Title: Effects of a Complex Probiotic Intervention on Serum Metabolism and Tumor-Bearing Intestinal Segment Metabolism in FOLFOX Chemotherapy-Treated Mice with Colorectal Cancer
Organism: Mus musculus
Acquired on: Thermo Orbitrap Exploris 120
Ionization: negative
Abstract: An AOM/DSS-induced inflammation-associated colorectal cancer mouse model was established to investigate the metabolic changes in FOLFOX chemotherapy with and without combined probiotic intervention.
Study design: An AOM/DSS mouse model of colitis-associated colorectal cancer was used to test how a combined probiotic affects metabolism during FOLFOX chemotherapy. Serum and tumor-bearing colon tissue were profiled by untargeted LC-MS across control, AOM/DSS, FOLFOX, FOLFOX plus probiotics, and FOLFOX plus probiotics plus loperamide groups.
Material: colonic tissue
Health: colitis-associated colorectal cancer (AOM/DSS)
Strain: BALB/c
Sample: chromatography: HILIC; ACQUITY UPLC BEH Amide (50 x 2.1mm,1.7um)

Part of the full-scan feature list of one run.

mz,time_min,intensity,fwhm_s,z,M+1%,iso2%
442.987,3.94,2.4e5,3,-,-,-
320.055,3.94,2.2e5,5,-,-,-
408.004,3.94,2.1e5,4,-,-,-
421.005,3.94,1.6e5,3,-,-,-
321.086,3.96,1.7e6,4,1,12,4
254.014,3.96,1.4e6,8,1,7,6
257.006,3.96,9.9e5,4,-,-,-
235.953,3.96,6.2e5,7,-,-,-
343.068,3.96,3.2e5,3,-,-,-
560.139,3.96,1.9e5,3,-,-,-
172.957,3.96,1.7e5,10,-,-,-
225.049,3.96,1.5e5,3,-,-,-
185.056,3.96,1.5e5,3,-,-,-
299.005,3.96,1.5e5,11,-,-,-
203.067,3.97,9.7e5,5,-,-,-
217.002,3.97,6.8e5,10,-,-,-
132.995,3.97,2.1e5,7,-,-,-
558.063,3.97,2.1e5,3,-,-,-
173.965,3.97,1.8e5,7,-,-,-
191.019,3.98,1.7e6,4,-,-,-
288.949,3.98,1.5e6,2,-,-,-
210.972,3.98,9.4e5,5,-,-,-
194.905,3.98,7.7e5,5,-,-,-
270.938,3.98,5.4e5,3,-,-,-
282.974,3.98,2.9e5,6,-,-,-
419.053,3.98,2.3e5,3,-,-,-
312.854,3.98,2.1e5,2,-,-,-
209.975,3.98,2.0e5,7,-,-,-
420.994,3.99,1.2e6,6,1,11,-
540.943,3.99,2.6e5,2,-,-,-
130.014,3.99,1.9e5,5,-,-,-
218.904,4.00,8.1e5,4,-,-,-
275.020,4.00,4.2e5,4,-,-,-
175.936,4.00,3.2e5,4,-,-,-
276.875,4.00,2.6e5,3,-,-,-
217.908,4.00,1.9e5,4,-,-,-
332.846,4.00,1.5e5,3,-,-,-
236.883,4.01,1.4e6,3,-,-,-
97.959,4.01,1.3e6,4,-,-,-
254.893,4.01,9.5e5,3,-,-,-
